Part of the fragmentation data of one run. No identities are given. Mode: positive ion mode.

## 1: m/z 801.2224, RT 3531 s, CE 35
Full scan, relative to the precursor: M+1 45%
mz: 302.1746 301.1247 286.1089
I: 14 100 8

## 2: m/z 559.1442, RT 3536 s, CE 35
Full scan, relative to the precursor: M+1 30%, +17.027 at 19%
mz: 547.6660 542.1154 541.4575 540.4157 539.3148 536.2358 531.1455 528.8619 526.9858 523.1531 518.4431 515.2206 513.2118 496.7957 495.4145 487.4355 470.6887 458.7189 445.2180 443.6843 440.8884 437.3781 413.3686 400.3567 397.3644 394.9882 390.4303 389.4539 332.0325 317.3254 311.0464 277.1959 250.1985 226.2789 205.0234 157.0902
I: 16 8 100 81 8 11 28 13 16 15 8 15 19 10 6 20 29 8 9 8 8 8 6 9 12 15 6 6 6 6 14 12 6 6 7 7

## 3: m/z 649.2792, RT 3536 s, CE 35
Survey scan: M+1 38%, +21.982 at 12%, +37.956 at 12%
mz: 617.3463 616.5015 615.7292 599.3853 526.3456 525.2774 524.3825 495.4022 494.2911 493.2192 463.3448 451.3204
I: 100 58 6 4 8 35 5 8 2 6 2 3

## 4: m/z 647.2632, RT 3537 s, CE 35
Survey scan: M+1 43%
mz: 615.3339 614.4949 525.2003 493.3110 481.3810 327.2037
I: 100 22 37 4 3 2

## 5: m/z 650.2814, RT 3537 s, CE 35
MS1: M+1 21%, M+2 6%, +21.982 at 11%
mz: 618.2989 617.3393 599.4980 526.3270 525.2880 496.2839 495.3673 494.6826 493.1442 451.2972
I: 31 100 3 9 25 2 5 3 3 3

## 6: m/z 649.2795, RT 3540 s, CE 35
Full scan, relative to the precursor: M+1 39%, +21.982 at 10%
mz: 617.3085 616.3325 599.2708 526.2918 525.1797 495.3644 494.5161 493.3120 463.3503 451.2495 301.2299
I: 100 30 5 4 36 8 3 6 4 4 2

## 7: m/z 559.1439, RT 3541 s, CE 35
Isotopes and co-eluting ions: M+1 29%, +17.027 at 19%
mz: 544.5637 543.9325 541.2696 540.1472 538.4462 530.4620 528.2839 526.1585 518.4678 515.2371 513.3243 495.0811 473.4491 469.3745 468.6514 461.5182 455.1187 431.2549 427.0470 407.1109 404.8282 397.2972 395.2055 377.3527 376.1530 367.2488 361.0048 357.2697 341.9587 319.3831 310.9802 299.3182 271.2278 259.1904 229.0484 228.2168
I: 10 11 100 12 4 7 8 5 4 6 6 3 6 5 13 7 7 9 3 9 6 7 4 7 4 4 5 8 3 4 5 4 6 6 4 3

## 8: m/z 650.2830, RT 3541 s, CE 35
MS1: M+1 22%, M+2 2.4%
mz: 618.3869 617.2991 599.3290 526.3214 525.2784 495.3608 494.5437 493.2468 483.1503 451.2487
I: 36 100 3 8 25 8 2 4 2 3

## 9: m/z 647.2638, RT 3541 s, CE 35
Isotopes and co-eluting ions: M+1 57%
mz: 615.3221 614.5192 525.3466 524.4429 523.3503 493.3524 481.3699 327.2419
I: 100 23 44 7 2 6 4 2

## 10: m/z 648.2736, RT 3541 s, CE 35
mz: 629.4152 616.3165 615.2725 526.4534 525.3508 524.4661 494.3085 493.2947 481.2570 327.2213
I: 2 71 100 11 42 11 3 4 3 2

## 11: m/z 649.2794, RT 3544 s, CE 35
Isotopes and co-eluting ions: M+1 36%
mz: 617.2895 616.3470 599.4086 526.3792 525.3181 524.4894 495.2571 493.2103 463.3403 451.3871
I: 100 21 4 5 29 4 9 6 2 3

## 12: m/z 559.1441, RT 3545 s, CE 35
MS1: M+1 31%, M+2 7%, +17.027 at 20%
mz: 551.8132 549.7778 549.0041 542.2852 541.2999 540.3552 532.1140 531.3367 530.4130 523.4642 520.4631 515.0264 513.3497 507.4381 487.2206 485.2288 473.3315 466.6794 462.1204 433.1246 421.1569 420.2472 413.0394 395.3358 393.3529 392.4358 337.4068 324.2285 311.1332 298.1576 297.3431 294.9797 237.2521 235.1467 228.8096 217.1852
I: 9 24 13 18 100 50 8 13 8 27 8 9 14 7 15 12 13 7 6 10 7 9 5 6 10 6 7 5 13 5 6 5 7 7 11 6

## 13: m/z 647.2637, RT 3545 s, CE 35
mz: 629.4507 615.3054 614.4811 525.3565 524.5655 523.3826 493.2658 481.3878 359.2422 327.2191
I: 2 100 24 85 17 4 4 6 2 2

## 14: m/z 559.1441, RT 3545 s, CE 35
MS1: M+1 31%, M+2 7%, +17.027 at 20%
mz: 551.6877 550.8974 542.5030 541.4451 537.7852 531.5416 517.3489 516.5676 515.4116 514.2881 497.1374 487.2021 483.5070 472.2972 471.1570 469.1929 467.3165 462.3199 460.3933 447.2933 444.0863 429.2184 425.4391 418.8032 409.2413 391.4792 375.4373 371.2124 312.0181 311.3201 310.1727 284.0806 271.1468 236.2668 227.0618 209.0409
I: 8 56 58 100 10 31 10 34 18 9 25 21 8 8 18 12 10 14 11 14 10 4 5 9 16 6 6 9 11 8 11 7 5 4 9 6

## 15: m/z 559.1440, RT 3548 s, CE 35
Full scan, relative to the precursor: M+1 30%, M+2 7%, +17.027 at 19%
mz: 552.1472 548.0671 544.3278 543.1987 542.2652 541.4158 531.4385 524.4852 523.2456 519.3292 515.7252 514.5010 499.8257 498.7548 493.3888 460.2159 457.9848 449.8427 443.0792 436.2991 427.4559 421.3339 419.1154 398.2320 397.2811 389.4757 379.2319 377.3137 349.2184 323.2718 318.8925 292.9814 289.1860 271.2030 183.0924 173.1261
I: 9 11 14 15 31 100 13 6 17 7 5 13 29 5 5 6 6 7 4 11 5 8 5 9 6 5 7 6 5 4 4 5 6 13 5 8

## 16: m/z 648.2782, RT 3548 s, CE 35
mz: 630.4370 616.3579 615.3155 598.3237 526.3561 525.3694 524.3917 523.4836 494.2366 493.2708 492.3877 482.3277 481.3647 462.3164
I: 2 100 61 4 25 80 22 4 6 4 3 3 6 2

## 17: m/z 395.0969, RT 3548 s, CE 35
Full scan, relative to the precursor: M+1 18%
mz: 377.0806 291.2297 273.1592 254.9362 231.0075 212.9890 187.0990 165.0869 146.9673 126.9656 119.0604
I: 15 5 6 2 31 5 3 4 100 5 4

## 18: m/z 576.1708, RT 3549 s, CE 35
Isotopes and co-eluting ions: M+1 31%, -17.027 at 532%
mz: 562.0024 560.0101 559.2007 558.5524 557.4916 549.5045 548.3693 547.5224 532.8333 531.3818 527.9727 520.2392 516.0178 513.3943 512.7624 486.3135 472.0815 453.4099 445.2072 441.5238 439.4299 433.3309 430.3647 409.2355 408.2552 395.0185 394.3934 392.8653 357.2797 323.6780 294.2504 290.9783 285.1489 273.2101 271.0010 255.0226
I: 8 4 6 64 69 3 3 8 6 17 4 3 6 8 3 7 3 5 3 7 8 9 4 7 3 100 23 3 4 4 3 3 3 4 9 13

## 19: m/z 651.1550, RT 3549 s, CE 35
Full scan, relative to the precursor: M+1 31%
mz: 619.3311 618.2399 600.4210 527.3361 526.2787 525.3449 519.2150 496.3055 495.3737 494.3286 484.2606 452.2783 271.0621
I: 17 100 3 5 23 6 10 7 3 3 2 2 16

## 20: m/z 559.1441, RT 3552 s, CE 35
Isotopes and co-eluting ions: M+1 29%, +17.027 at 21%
mz: 550.4472 544.2750 543.2886 542.3398 541.3460 531.6669 529.2606 528.0953 524.3416 523.4380 516.3589 514.8952 513.4832 510.2848 498.2199 487.3592 486.2151 472.1426 468.3160 459.7426 451.2808 436.3124 435.3269 425.5092 424.3572 403.4493 394.4478 331.2333 324.0494 317.1315 304.1140 301.2402 267.1874 239.0223 229.2004 225.1754
I: 11 11 6 19 100 14 12 9 17 8 6 12 4 4 8 4 4 9 12 4 7 9 5 4 6 5 4 6 6 4 5 6 4 8 7 4

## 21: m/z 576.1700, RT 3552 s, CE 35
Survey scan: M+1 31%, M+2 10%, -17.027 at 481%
mz: 566.5405 559.1902 558.5203 557.7643 557.1368 554.1672 546.2985 543.3752 541.3094 540.2122 539.2927 532.5878 531.3494 521.4145 496.3650 486.9252 483.7828 476.4117 452.4151 439.1409 427.2686 421.2414 419.3746 409.1453 395.1671 394.3206 377.4097 375.0910 369.0783 359.0186 339.3657 327.9752 309.1603 285.3314 271.2227 255.1300
I: 11 32 97 13 19 6 8 7 6 11 7 9 10 4 4 4 6 4 4 3 7 4 4 11 100 23 5 6 3 7 4 5 5 4 7 7

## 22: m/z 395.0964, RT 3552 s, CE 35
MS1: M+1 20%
mz: 377.3458 376.7262 291.1748 273.1340 255.1055 231.0126 213.0223 187.0886 165.0666 146.9582 127.0412 118.9123
I: 10 6 6 6 3 35 5 2 5 100 7 5

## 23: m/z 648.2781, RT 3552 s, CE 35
mz: 629.3010 616.3383 615.2842 598.4984 526.3333 525.3341 524.4598 523.5681 494.3156 493.3536 492.4059 481.3268 450.2322
I: 3 90 45 2 30 100 24 5 4 3 3 7 2

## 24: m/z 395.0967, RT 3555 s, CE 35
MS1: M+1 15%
mz: 377.2943 376.6815 359.1360 291.1133 273.1577 255.1217 231.0458 213.0868 164.9383 146.9841 127.0203 119.0483
I: 11 3 3 5 7 3 36 4 5 100 6 4

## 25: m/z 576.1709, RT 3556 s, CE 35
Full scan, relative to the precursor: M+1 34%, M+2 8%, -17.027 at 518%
mz: 566.6362 562.4824 560.8563 559.3696 558.6013 557.8224 557.0515 540.3311 532.4516 531.3797 513.2336 499.2435 456.4340 454.1970 445.2469 437.0100 411.2984 409.2518 407.7258 395.1683 394.3738 376.9202 367.2930 358.8271 350.3860 341.0450 333.0604 315.2338 289.2589 286.2123 278.9370 272.3207 261.1154 230.9427
I: 7 4 6 4 49 18 26 4 4 5 4 3 3 2 8 2 6 3 4 100 12 2 2 8 4 5 5 2 4 5 4 3 3 3

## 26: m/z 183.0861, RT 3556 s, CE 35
mz: 164.9453 146.9849 141.9629 129.0282 111.0350 99.0732 68.9911
I: 100 62 8 12 3 3 5

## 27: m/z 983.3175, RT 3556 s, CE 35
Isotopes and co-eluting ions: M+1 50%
mz: 965.5883 964.3170 947.1377 943.1444 928.4871 925.1520 921.2413 831.1356 820.4209 798.7297 783.5990 735.3109 717.3347 699.6343 691.2040 677.2794 665.0619 651.4464 615.1483 561.3588 531.3895 519.2704 455.3665 433.3351 409.1268 385.2480 367.2141 313.1838 311.3817
I: 10 3 4 3 3 3 2 4 2 3 3 25 3 4 3 2 2 3 4 6 2 100 2 3 2 5 6 10 3

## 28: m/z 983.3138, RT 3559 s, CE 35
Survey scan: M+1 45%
mz: 965.3812 964.5126 947.2266 939.7168 907.2014 898.5195 897.4803 830.0054 818.8894 801.5471 756.5551 741.0374 735.2366 717.2999 699.2186 665.2506 656.3400 651.3655 633.2809 614.8948 598.5518 561.0527 553.3137 549.1710 531.3130 521.2427 519.1411 433.2065 403.0507 385.2449 381.6569 367.1484 349.1949 336.9535 333.0079 313.0949
I: 16 18 7 4 2 3 9 3 5 3 3 2 60 8 2 3 4 5 3 4 4 8 4 4 3 3 100 8 5 6 2 25 7 3 3 7

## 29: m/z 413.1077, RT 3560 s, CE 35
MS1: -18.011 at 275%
mz: 404.1656 399.6983 398.3127 396.9071 395.2259 393.9670 385.1479 376.9766 369.1545 367.3203 366.7085 364.6532 357.8122 355.1259 352.7844 349.2101 339.9140 339.1349 327.2119 313.3707 301.0848 269.1708 253.2221 230.9963 228.9907 222.8421 195.2415 147.1087
I: 3 2 2 6 100 6 4 7 5 13 2 2 2 3 4 3 2 4 2 2 3 4 4 5 2 2 2 7

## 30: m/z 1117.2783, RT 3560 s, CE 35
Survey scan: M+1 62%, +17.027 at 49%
mz: 1099.1349 1098.3625 1087.6918 1085.2935 1073.6342 1011.0192 996.0273 987.7666 986.7605 983.1968 955.2080 937.9849 937.3062 918.5792 904.3468 850.3600 837.2111 832.7224 792.1479 789.2886 761.9506 740.6226 710.5616 679.7368 655.2174 617.3337 510.2799 453.0706
I: 24 13 12 22 36 21 13 47 33 5 27 20 7 18 17 12 38 6 22 10 41 50 17 10 11 100 21 12

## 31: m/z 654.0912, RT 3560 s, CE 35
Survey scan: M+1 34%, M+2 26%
mz: 644.8528 636.2255 635.2095 621.2422 620.2972 619.4337 617.2969 609.3585 608.4803 607.8201 591.4173 577.1342 568.1287 567.2680 529.0754 524.4599 523.3679 522.2992 521.1434 520.1620 519.1891 491.0518 490.2657 485.0304 483.8135 477.1220 473.3943 469.3270 435.3403 433.6680 425.3998 403.1581 313.1909 273.1501 272.0588 271.0941
I: 4 20 62 20 6 4 9 15 6 17 7 4 5 15 5 4 10 15 100 31 23 5 4 5 5 10 4 7 7 6 7 7 5 76 64 88

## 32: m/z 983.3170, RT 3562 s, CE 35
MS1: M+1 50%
mz: 965.3239 964.6422 953.3463 947.2617 929.6094 879.2853 842.9644 820.6034 819.2430 782.7112 756.4139 741.3299 735.2945 717.2210 703.8694 699.4487 675.1605 651.4180 633.3717 627.2733 615.6736 561.2083 543.2541 522.2177 521.2205 520.3233 519.2036 433.0334 402.9880 385.3334 367.1073 356.2130 349.1965 337.3843 313.2426 309.1814
I: 10 19 3 2 5 2 4 3 8 5 2 2 42 5 3 3 3 4 5 3 4 12 3 5 4 2 100 5 7 5 8 4 6 4 8 2

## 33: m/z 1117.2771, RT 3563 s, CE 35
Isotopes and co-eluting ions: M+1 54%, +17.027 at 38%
mz: 1099.2671 1098.4932 1080.1982 1018.7949 987.4177 955.1798 954.3553 951.4784 945.6566 940.1398 921.3464 916.7996 868.6244 788.5202 739.3533 620.3976 617.1454 527.3495 449.1372 439.5042 424.3953 314.3833
I: 41 96 48 27 23 61 17 19 36 74 29 27 41 59 24 52 100 56 42 50 46 69

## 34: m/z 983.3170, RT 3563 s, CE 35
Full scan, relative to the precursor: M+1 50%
mz: 966.4465 965.3391 819.4841 736.1682 735.3182 519.1689 433.1790 403.2861 313.1505
I: 3 4 2 3 11 100 5 3 3

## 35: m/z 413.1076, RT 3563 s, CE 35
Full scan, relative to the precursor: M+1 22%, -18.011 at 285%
mz: 395.2844 394.4463 384.3721 377.3333 372.2666 371.2843 369.2417 367.2538 359.1237 353.3090 339.1746 322.7212 315.1198 311.1325 282.9226 273.1538 231.0140 208.9720 165.2139 146.9615
I: 100 31 2 9 2 4 4 11 5 4 2 2 2 3 2 2 4 4 2 5

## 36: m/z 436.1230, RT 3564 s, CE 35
mz: 418.3128 417.4078 377.1616 359.2569 350.2299 291.1597 290.1208 272.1597 254.0756 228.1701 186.1239 169.0428 168.0643 149.9944 147.0491 125.9764
I: 8 7 3 6 5 4 21 100 4 15 13 4 11 3 16 13

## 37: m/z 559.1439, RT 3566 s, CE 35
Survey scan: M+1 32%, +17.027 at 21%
mz: 551.0253 549.9272 542.7150 541.3727 540.4285 527.7184 523.2438 516.5868 515.1725 514.3472 513.4364 512.4482 509.3825 499.2390 497.4328 496.1141 481.4738 435.2802 429.4411 427.1325 425.1885 415.3429 405.3588 401.0568 395.1940 394.2934 393.4766 383.3766 379.3824 369.0894 367.3823 317.2309 311.0691 278.9921 231.0667 180.0619
I: 9 7 13 100 48 7 29 13 13 6 13 5 6 7 6 7 5 7 6 5 11 8 7 9 7 8 10 10 6 11 6 5 17 10 8 6

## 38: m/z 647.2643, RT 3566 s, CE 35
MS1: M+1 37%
mz: 629.3732 615.3050 525.3215 524.4813 523.3510 481.3371
I: 2 6 100 15 3 3

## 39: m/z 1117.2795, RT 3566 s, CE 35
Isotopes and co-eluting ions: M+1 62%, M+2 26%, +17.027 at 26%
mz: 1087.7097 1078.8120 1076.1368 1075.1726 1073.3474 1072.1829 1064.9839 1056.5552 1055.5181 1022.7479 1014.9664 1003.3423 998.0322 983.5696 968.5120 955.8010 945.5531 944.4863 895.6761 891.2045 879.4944 868.5927 835.6443 807.0364 787.9554 657.3318 617.2443 611.4222 541.2662 536.3589 523.2510 465.1727
I: 25 32 13 18 9 23 18 12 10 11 33 16 14 23 18 18 21 48 21 14 26 59 17 6 11 35 100 24 23 55 59 16

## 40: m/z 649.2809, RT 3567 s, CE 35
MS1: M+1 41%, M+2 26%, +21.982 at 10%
mz: 631.3371 630.3740 617.3002 616.4471 605.3046 599.2922 527.2740 526.3373 525.3407 524.6515 495.3399 493.2567 482.2828 481.3321 463.4102 451.3163
I: 10 4 76 23 4 3 20 100 49 10 6 5 5 3 2 3

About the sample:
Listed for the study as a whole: Petroselinum crispum, blank sample
Instrument: LTQ-FT (Thermo Fisher Scientific)
Sample: cultivar: Paramount; tissue: shoot; organism: Petroselinum crispum; treatment: cultivation shelf grown, 15N labeled
Project: LC-MS analysis of parsley
Accession: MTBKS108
